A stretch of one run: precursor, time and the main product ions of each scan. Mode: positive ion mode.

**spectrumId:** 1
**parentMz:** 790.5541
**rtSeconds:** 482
86.0962|3% 125.0011|5%
184.0741|100% 185.0817|5%
186.0799|2% 603.5365|9%
604.5433|4% 605.5515|16%
606.5524|7% 607.5646|2%
786.6022|14% 787.5242|2%
787.6078|20% 788.6147|22%
790.5625|8%

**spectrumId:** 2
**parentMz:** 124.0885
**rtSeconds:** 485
107.0606|32% 115.9639|22%
116.9710|45% 124.0880|100%

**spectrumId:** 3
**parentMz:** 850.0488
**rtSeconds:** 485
97.1011|10% 135.0084|10%
146.9731|10% 184.0753|54%
195.0704|9% 236.9667|9%
243.9364|16% 253.2724|10%
266.9235|9% 271.9683|9%
290.0422|11% 306.9819|10%
324.1278|11% 353.3143|9%
374.1051|11% 443.2842|12%
504.3265|14% 543.9639|10%
544.9788|12% 578.2343|9%
687.1234|11% 702.1787|9%
723.6515|9% 789.9904|13%
807.9975|100% 808.9987|13%
843.4331|13% 850.0536|49%

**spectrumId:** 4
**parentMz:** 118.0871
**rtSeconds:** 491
117.9374|3% 117.9613|7%
117.9804|7% 118.0684|13%
118.0874|100%

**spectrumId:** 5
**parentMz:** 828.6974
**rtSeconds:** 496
146.9813|7% 184.0744|35%
252.2685|23% 261.1631|9%
264.2127|7% 264.2700|100%
265.2731|21% 282.2784|11%
331.7703|8% 410.7555|7%
421.9083|9% 423.7724|8%
428.2306|7% 526.3098|10%
527.6761|7% 618.6224|17%
627.5398|9% 630.6228|21%
647.4450|9% 647.5051|11%
648.6544|20% 649.6168|25%
757.5644|8% 779.4797|10%
783.3896|8% 810.6824|69%
811.6612|13% 826.5468|12%

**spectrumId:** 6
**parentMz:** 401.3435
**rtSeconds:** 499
81.0714|5% 95.0828|8%
133.0754|4% 155.0658|4%
170.1061|4% 173.0912|4%
175.1142|7% 183.1233|5%
189.1671|4% 219.2162|4%
224.1110|4% 239.1808|5%
288.9320|4% 295.1998|4%
296.2818|5% 313.2077|5%
315.1782|4% 328.4041|4%
331.2107|9% 333.2214|4%
339.2207|9% 340.2284|7%
357.2332|9% 361.2221|5%
379.2540|5% 383.3265|9%
399.7725|6% 401.3420|100%

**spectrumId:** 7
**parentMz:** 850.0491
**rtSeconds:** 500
125.0015|7% 146.9848|8%
184.0688|11% 229.9083|8%
259.0102|6% 268.9068|7%
288.7255|7% 303.9887|8%
305.9683|6% 319.9526|8%
476.3239|11% 480.3752|11%
501.0135|7% 543.9616|10%
549.4942|7% 552.7293|7%
583.9634|10% 661.5682|7%
675.9702|11% 738.4169|7%
788.5756|7% 805.5222|7%
806.2349|7% 806.4950|7%
807.9982|100% 808.9971|20%
824.9695|8% 848.4973|7%

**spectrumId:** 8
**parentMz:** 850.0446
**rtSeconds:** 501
126.0445|9% 184.0732|24%
238.9698|9% 245.9471|12%
256.8814|10% 273.2613|9%
307.9953|9% 331.2119|9%
354.7410|9% 367.2754|8%
387.2353|8% 388.3008|11%
401.0015|9% 462.1597|11%
524.0108|8% 543.9593|15%
576.4974|9% 589.5074|8%
620.8484|11% 637.1716|13%
675.8694|9% 681.4212|9%
696.3536|9% 726.9907|9%
806.4659|8% 807.8326|10%
807.9982|100% 850.0478|51%

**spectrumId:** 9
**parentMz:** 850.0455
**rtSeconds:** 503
83.0841|9% 102.0566|8%
111.0219|12% 232.9247|9%
240.1053|7% 258.9629|7%
264.2692|11% 344.9514|8%
431.9494|8% 446.9835|10%
471.9854|11% 478.3196|7%
523.0449|9% 549.5554|10%
551.5079|7% 627.8922|7%
684.4957|8% 696.0124|13%
706.5244|7% 767.4681|7%
807.9185|7% 808.0060|100%
808.9977|18% 828.5341|15%
831.0045|7% 846.5335|8%
847.5128|10% 850.0502|45%

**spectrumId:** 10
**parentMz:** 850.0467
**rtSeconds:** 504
155.1064|11% 178.2182|16%
185.0271|13% 282.9720|12%
284.1300|18% 292.2831|12%
305.9856|14% 314.0912|12%
390.7230|17% 432.9385|12%
478.3285|14% 516.1035|11%
548.9755|13% 557.9034|11%
600.5266|10% 635.5307|10%
668.5283|10% 671.4874|11%
683.3821|12% 693.9985|18%
761.6249|10% 801.1910|11%
805.5619|18% 808.0055|100%
809.0004|37% 810.0022|13%
846.5613|14% 850.0471|31%

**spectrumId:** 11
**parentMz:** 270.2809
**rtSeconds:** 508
97.1019|17% 111.1227|8%
116.9667|11% 133.9824|10%
139.1126|6% 141.1295|6%
147.0821|9% 169.0928|10%
177.1283|7% 214.1360|10%
214.1632|6% 229.0117|7%
243.1717|6% 251.2080|8%
251.9220|12% 270.2776|100%

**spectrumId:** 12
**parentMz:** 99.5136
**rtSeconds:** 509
79.0024|40% 97.0100|100%

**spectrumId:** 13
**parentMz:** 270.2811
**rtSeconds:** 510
81.0702|11% 83.0861|8%
90.9745|10% 97.1034|12%
135.9496|5% 189.1383|8%
189.9826|6% 229.0176|14%
230.1039|7% 240.9106|10%
270.2821|100%

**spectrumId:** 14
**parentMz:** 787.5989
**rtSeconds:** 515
125.0001|7% 184.0752|100%
185.0787|10% 603.5348|3%
604.5408|2% 605.5455|7%
606.5494|3% 783.5787|7%
784.5785|6% 787.6047|12%

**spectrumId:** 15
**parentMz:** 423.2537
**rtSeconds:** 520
144.9949|14% 158.9946|23%
169.0535|26% 174.9943|36%
176.9859|17% 183.0176|14%
185.0469|20% 189.0038|13%
199.0092|17% 203.0260|28%
205.0190|20% 213.9625|16%
217.0413|26% 223.1025|14%
231.0488|13% 271.1028|13%
337.1599|15% 339.1867|18%
341.1988|16% 359.2071|17%
377.1863|21% 377.2234|79%
382.2261|23% 383.7428|15%
395.2318|100% 397.2204|26%
400.2337|47% 402.2391|30%

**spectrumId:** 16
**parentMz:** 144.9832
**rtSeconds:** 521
76.9320|10% 84.9577|38%
86.0993|18% 116.9540|10%
117.9604|7% 118.9716|17%
121.9662|100% 123.9729|11%
135.9702|34% 144.9815|30%

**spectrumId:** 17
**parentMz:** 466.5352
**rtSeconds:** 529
80.9481|6% 145.0193|5%
153.0218|5% 167.9630|5%
174.9899|7% 191.0285|12%
206.9604|6% 231.9763|6%
247.9503|5% 319.8884|7%
340.8806|6% 377.2121|7%
397.2331|5% 400.2088|5%
400.2381|8% 401.4380|6%
402.2292|6% 421.2377|5%
424.2460|5% 424.7252|5%
427.2860|5% 436.2655|6%
446.3118|5% 452.8099|5%
463.7643|6% 464.2031|6%
464.3341|5% 466.5371|100%

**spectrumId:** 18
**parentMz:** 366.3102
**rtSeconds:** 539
81.0681|2% 86.0977|8%
95.0849|3% 121.0676|4%
123.1143|4% 125.0010|3%
146.0983|2% 178.0101|2%
184.0754|100% 185.0810|7%
186.0720|3% 213.9457|2%
233.9010|2% 254.8940|3%
263.0449|3% 264.2727|29%
265.2753|6% 284.2983|5%
306.1235|2% 323.2514|2%
351.3325|3% 357.3014|24%
357.8097|3% 358.3091|6%

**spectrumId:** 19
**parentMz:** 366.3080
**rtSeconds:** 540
81.0673|8% 82.9348|5%
83.0833|3% 85.1021|3%
86.0935|10% 95.0168|4%
109.1022|4% 125.0001|15%
184.0743|100% 195.1143|4%
264.2199|6% 264.2711|72%
265.2530|9% 265.2711|11%
266.2799|5% 268.2695|3%
281.2148|5% 284.3081|3%
295.3026|4% 299.8051|3%
308.2961|3% 310.3163|4%
322.2723|4% 322.7847|5%
334.7115|4% 357.3040|31%
357.8066|15% 364.1548|4%

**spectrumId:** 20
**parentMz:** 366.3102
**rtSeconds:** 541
81.0725|3% 85.1031|4%
86.0959|7% 109.0927|3%
109.1027|4% 112.0429|3%
123.1180|3% 125.0004|13%
126.0549|4% 133.1030|3%
134.1340|3% 143.0097|3%
162.9667|6% 172.1716|3%
180.1769|4% 184.0750|100%
185.0759|3% 208.1032|3%
264.1831|5% 264.2698|68%
265.2688|8% 284.2980|4%
285.2919|3% 299.9151|4%
309.1570|4% 311.0991|3%
357.3045|19% 358.3037|3%

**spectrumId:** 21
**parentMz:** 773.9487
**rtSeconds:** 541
81.0715|22% 126.0532|18%
138.0581|20% 144.0657|42%
167.0375|24% 168.0710|17%
184.0756|69% 185.0800|20%
186.0768|48% 204.0906|70%
264.2714|71% 265.2711|21%
274.0940|79% 292.1048|41%
297.2634|18% 366.1439|97%
367.1436|20% 385.2772|100%
386.2793|19% 389.2985|41%
390.2747|21% 390.3076|23%
392.2907|38% 393.2961|21%
532.5399|20% 548.5364|38%
633.5911|18% 710.5856|37%

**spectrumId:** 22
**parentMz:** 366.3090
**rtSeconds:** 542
83.0872|3% 86.0947|2%
93.0757|2% 98.9827|3%
99.1149|3% 121.1069|3%
125.0034|2% 127.1476|2%
134.0513|3% 143.0128|2%
149.1360|3% 184.0091|3%
184.0747|100% 184.1775|2%
185.0757|4% 186.0764|3%
194.1949|2% 225.1772|2%
264.2694|65% 265.2748|14%
285.2961|4% 286.3044|2%
301.2480|3% 322.2690|9%
357.3025|15% 357.8060|26%
358.3156|5% 364.2814|2%

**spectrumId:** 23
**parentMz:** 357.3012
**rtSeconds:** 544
80.9487|10% 119.0013|10%
124.9794|8% 125.0054|13%
137.0370|8% 139.1146|6%
143.0831|8% 149.0377|7%
184.0758|100% 189.9160|11%
222.2148|8% 264.2696|93%
265.2613|19% 284.2020|6%
318.0659|8% 330.2737|8%
336.8632|10% 353.9636|10%
354.9286|6% 355.2341|7%
355.2899|27%

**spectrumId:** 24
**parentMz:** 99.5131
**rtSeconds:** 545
88.5030|17% 91.5075|13%
97.0099|100% 97.9988|14%
99.5141|90%

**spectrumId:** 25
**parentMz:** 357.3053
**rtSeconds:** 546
86.0164|4% 86.0664|3%
86.0960|4% 124.9977|5%
132.9895|8% 151.9841|5%
176.9908|9% 184.0743|100%
185.0155|7% 185.0808|7%
204.0444|6% 235.1465|8%
264.2666|40% 265.2754|8%
335.7430|9% 338.3421|7%
351.8393|6% 355.2796|11%
355.3053|13%

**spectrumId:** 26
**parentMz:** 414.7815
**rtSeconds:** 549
109.1064|17% 115.9618|12%
122.0718|11% 124.9982|16%
127.1107|17% 184.0747|100%
208.0156|21% 218.9336|16%
224.0358|12% 230.8781|16%
234.0609|12% 235.0381|12%
247.2500|18% 248.0533|15%
294.1638|18% 302.1505|11%
392.7657|18% 393.2892|20%
394.2795|17% 395.2695|23%
395.7725|17% 401.7761|16%
402.7802|11% 403.2777|61%
403.7762|41% 404.2737|48%
404.7762|33% 413.2755|14%

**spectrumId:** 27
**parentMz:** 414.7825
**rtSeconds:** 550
83.0840|10% 164.1464|7%
171.0228|7% 173.0316|8%
180.9596|7% 184.0753|54%
185.0768|9% 209.0795|7%
228.0337|7% 235.0356|7%
236.1182|8% 242.0236|7%
250.0806|8% 258.0068|11%
276.0119|7% 301.1495|11%
385.2633|17% 392.7764|14%
394.2714|44% 395.2688|15%
395.9808|7% 396.2712|8%
401.7669|9% 403.2726|100%
403.7783|37% 404.2748|30%
404.7781|8% 413.2663|43%

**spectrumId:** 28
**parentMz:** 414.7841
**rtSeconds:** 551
86.0961|22% 87.9066|11%
125.0019|19% 155.0007|19%
172.0303|11% 184.0754|100%
185.0754|17% 187.9085|11%
188.0251|15% 208.9372|12%
219.1791|11% 264.2762|26%
269.0112|13% 291.0050|12%
293.1454|14% 293.9970|13%
294.1514|20% 321.0151|12%
367.1935|11% 384.7113|14%
385.3321|13% 394.2710|35%
403.2739|90% 403.7816|54%
404.2794|21% 405.2721|13%
412.7759|13% 413.2664|39%

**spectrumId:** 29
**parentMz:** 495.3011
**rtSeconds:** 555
131.0870|1% 136.1286|3%
170.0182|1% 184.0764|4%
185.0779|1% 205.1149|1%
238.0324|1% 248.1013|1%
254.2806|1% 257.9810|1%
286.0732|1% 349.0057|1%
406.0216|2% 409.2417|1%
419.2619|1% 439.6801|1%
439.7962|2% 453.7207|1%
472.0472|1% 475.3224|2%
488.2749|1% 492.4168|1%
492.5552|3% 492.9756|1%
493.2282|2% 493.3850|2%
493.5481|1% 495.3023|100%

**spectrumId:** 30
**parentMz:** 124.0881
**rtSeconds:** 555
83.0614|12% 106.0302|10%
120.9833|18% 121.0388|9%
124.0877|100%

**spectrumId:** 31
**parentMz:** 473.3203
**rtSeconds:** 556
137.1322|5% 188.9828|5%
197.0063|5% 210.1095|6%
212.0842|5% 249.0088|6%
249.0698|30% 251.0792|7%
260.7606|5% 285.2629|4%
305.0324|8% 305.1296|35%
306.1304|5% 313.1273|6%
319.9927|6% 332.8693|4%
350.1037|7% 361.1949|100%
362.1928|10% 362.2239|7%
364.3271|5% 415.9608|6%
417.2531|48% 418.2672|6%
419.2354|6% 421.2013|8%
471.3335|29% 473.3158|88%

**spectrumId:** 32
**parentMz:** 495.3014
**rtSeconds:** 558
121.0995|5% 207.0724|3%
239.1526|2% 284.0400|2%
288.2736|3% 304.2498|3%
306.1359|3% 312.2467|3%
350.0055|3% 359.3287|3%
375.0505|3% 387.6964|2%
414.9916|3% 450.7513|2%
459.4301|2% 472.8052|2%
475.3175|3% 486.3177|3%
492.1613|3% 492.5529|6%
493.5512|5% 493.6950|3%
495.2981|100%

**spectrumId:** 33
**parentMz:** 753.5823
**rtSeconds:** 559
97.1047|3% 146.9815|5%
184.0752|100% 279.2670|2%
307.3044|2% 341.3168|2%
361.2748|10% 364.2589|5%
367.3245|2% 389.3054|9%
392.2997|3% 512.3059|3%
570.5204|12% 571.5256|6%
611.5448|6% 694.5258|12%
695.5164|6% 750.5616|3%
753.5883|46%

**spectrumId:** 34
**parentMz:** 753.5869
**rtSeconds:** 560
86.0967|5% 104.1054|3%
119.0848|2% 124.9991|7%
146.9835|4% 184.0748|100%
185.0734|3% 215.1808|2%
264.2653|2% 294.3260|2%
361.2261|4% 361.2724|10%
362.2753|5% 364.2679|4%
365.2673|3% 389.3040|12%
392.3027|3% 484.2794|2%
530.5071|2% 570.5273|12%
571.5191|4% 578.5328|3%
611.5447|6% 694.5208|17%
695.5266|8% 750.5704|2%
751.4869|2% 753.5855|56%

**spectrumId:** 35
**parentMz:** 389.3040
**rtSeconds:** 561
101.0724|11% 109.1001|9%
121.1025|6% 129.1125|12%
149.0265|9% 275.1374|5%
283.1497|4% 283.9563|10%
284.0103|8% 378.0034|11%
387.2243|12% 389.3036|100%

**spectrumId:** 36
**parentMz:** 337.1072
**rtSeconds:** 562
83.0854|11% 93.0704|10%
122.0944|13% 156.1451|13%
183.1789|18% 224.8991|11%
248.8540|13% 311.7998|9%
334.4104|5% 337.1063|100%

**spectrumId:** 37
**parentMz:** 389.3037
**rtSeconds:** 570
145.0613|6% 153.0324|5%
158.0845|6% 162.9943|3%
181.0496|3% 283.9883|4%
357.3085|5% 387.1517|3%
387.2075|12% 387.2470|3%
389.3064|100%

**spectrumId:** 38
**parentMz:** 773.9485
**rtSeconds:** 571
125.0023|11% 126.0569|13%
138.0568|29% 144.0654|22%
184.0452|12% 184.0743|100%
186.0790|30% 187.0769|14%
204.0887|45% 252.2729|20%
264.2699|89% 265.2780|24%
274.0745|13% 274.0978|38%
292.1077|24% 366.1435|77%
385.2759|29% 389.3021|11%
410.4686|10% 548.5373|27%
549.5383|14% 566.5490|11%
631.5634|11% 635.5245|11%
637.5569|27% 711.6144|9%
731.4935|10% 771.5892|10%

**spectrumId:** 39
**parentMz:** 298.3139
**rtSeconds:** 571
113.1332|9% 168.9131|9%
194.1986|5% 203.1765|7%
228.0510|4% 231.9683|11%
232.1018|6% 233.8996|22%
251.9983|6% 256.2729|7%
256.8899|8% 295.6904|7%
296.3339|11% 298.3121|100%

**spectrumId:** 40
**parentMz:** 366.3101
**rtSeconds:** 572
81.0719|4% 86.0972|3%
95.0850|6% 100.9835|3%
107.0863|2% 125.0010|8%
125.9843|3% 133.1056|2%
141.0913|2% 149.1020|2%
184.0358|3% 184.0763|100%
186.0782|3% 194.9135|3%
250.1207|3% 253.2203|2%
264.1803|3% 264.2701|72%
265.2549|7% 265.2737|13%
266.2831|4% 267.2654|5%
329.2753|3% 353.3084|4%
356.7552|3% 357.3026|19%
357.7917|5% 358.3055|9%

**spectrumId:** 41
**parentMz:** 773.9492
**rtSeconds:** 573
121.1011|9% 126.0549|22%
138.0567|9% 144.0682|14%
146.9818|8% 167.0331|10%
184.0761|100% 186.0777|61%
204.0900|84% 252.2729|9%
264.2709|75% 265.2762|13%
274.0933|40% 284.2953|13%
292.1066|25% 354.2825|10%
366.1371|64% 385.2820|14%
389.3131|11% 530.5466|9%
548.5370|32% 549.5462|20%
566.5529|11% 629.5438|11%
630.5535|9% 637.5645|17%
638.5604|11% 710.5889|17%

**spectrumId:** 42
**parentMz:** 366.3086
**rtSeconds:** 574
85.1028|2% 86.0959|2%
109.1009|2% 121.0987|2%
125.0002|11% 144.0657|2%
161.1328|2% 182.1228|2%
184.0740|100% 185.0790|7%
186.0830|4% 222.2323|2%
237.1703|3% 257.1540|2%
264.1369|3% 264.2152|3%
264.2712|64% 265.2729|3%
284.2991|8% 289.2856|3%
301.2437|3% 322.2662|2%
335.2143|2% 355.0624|2%
357.2444|2% 357.3046|27%
357.8138|7% 357.9367|2%

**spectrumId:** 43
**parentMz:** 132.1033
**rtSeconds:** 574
86.0856|29% 86.0995|100%
87.1011|19% 87.9902|22%
88.0090|22% 90.0551|41%
92.9498|26% 97.0110|84%
98.0093|33% 106.0012|22%
106.0157|59% 111.0232|78%
112.0139|33% 115.9662|62%
116.9729|21% 121.9665|36%
126.9590|15%

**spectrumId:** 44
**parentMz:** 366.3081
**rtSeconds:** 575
79.0495|2% 119.0859|3%
124.1204|3% 124.9989|7%
125.0974|3% 166.0682|2%
184.0749|100% 185.0801|5%
186.0682|3% 204.0749|2%
206.1966|3% 217.1961|3%
223.1700|2% 233.2255|2%
264.2708|59% 265.2765|17%
284.3038|2% 322.2776|2%
329.2191|3% 329.7849|2%
335.2980|3% 341.7866|4%
357.3010|34% 357.8030|12%
358.3050|11%

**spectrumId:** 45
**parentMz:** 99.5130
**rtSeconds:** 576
74.9366|39% 89.9994|76%
91.0461|33% 97.0125|100%
98.0069|61%

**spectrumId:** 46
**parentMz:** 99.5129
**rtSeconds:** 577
78.9292|24% 97.0107|100%

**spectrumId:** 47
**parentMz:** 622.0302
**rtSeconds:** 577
87.0449|4% 194.9851|3%
204.9788|3% 205.9850|3%
245.9348|4% 247.9340|5%
250.9089|5% 261.9073|3%
269.9405|5% 285.9632|3%
329.9620|4% 332.9566|4%
337.1075|3% 373.9680|5%
394.9725|3% 413.9763|4%
414.9680|3% 456.8173|4%
475.9924|8% 540.0051|10%
541.0150|3% 558.0244|5%
578.4399|3% 618.7805|4%
619.3584|15% 620.3731|8%
620.4473|3% 622.0334|100%

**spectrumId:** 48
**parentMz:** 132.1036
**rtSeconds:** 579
86.0958|82% 88.0019|15%
97.0115|53% 98.0046|21%
106.0159|55% 111.0154|29%
112.0205|15% 115.9636|57%
119.0210|10% 120.0175|12%
129.0234|19% 132.1020|100%

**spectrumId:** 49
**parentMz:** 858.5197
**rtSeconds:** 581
83.0858|9% 120.9690|9%
133.1041|15% 145.0992|15%
184.0683|14% 208.0000|100%
227.1855|8% 237.2431|9%
265.2762|8% 300.0265|9%
306.9803|10% 599.5050|8%
600.5012|16% 651.5427|35%
652.5604|10% 673.4706|13%
673.5286|35% 674.5105|27%
676.5143|8% 696.5195|11%
717.4985|9% 718.4999|8%
771.4722|10% 854.5172|11%
855.5359|11% 856.4828|10%
856.5242|8% 856.5983|9%

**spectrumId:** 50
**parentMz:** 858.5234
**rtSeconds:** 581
120.9675|10% 184.0744|12%
189.9896|5% 207.9994|65%
264.2690|8% 267.2663|5%
283.9995|6% 288.2347|4%
305.9826|20% 307.9825|5%
476.7902|4% 591.2435|6%
599.5052|14% 601.5042|7%
651.5473|4% 673.5161|19%
674.5235|6% 677.5432|5%
717.4930|5% 769.8221|6%
771.5013|8% 815.4730|9%
854.5294|21% 854.7541|6%
855.5822|5% 856.4890|8%
856.5811|7% 858.5229|100%

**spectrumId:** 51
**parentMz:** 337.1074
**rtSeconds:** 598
111.0806|10% 249.1845|11%
263.1404|8% 277.9233|4%
297.0377|8% 321.3260|6%
322.3258|8% 337.1052|100%

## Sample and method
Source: Mus musculus
MS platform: Bruker impact HD (Q-TOF)
Preparation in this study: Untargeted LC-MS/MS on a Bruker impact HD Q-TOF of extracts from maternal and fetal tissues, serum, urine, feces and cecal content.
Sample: time: embryonic day 17.5; material: maternal brain
Title: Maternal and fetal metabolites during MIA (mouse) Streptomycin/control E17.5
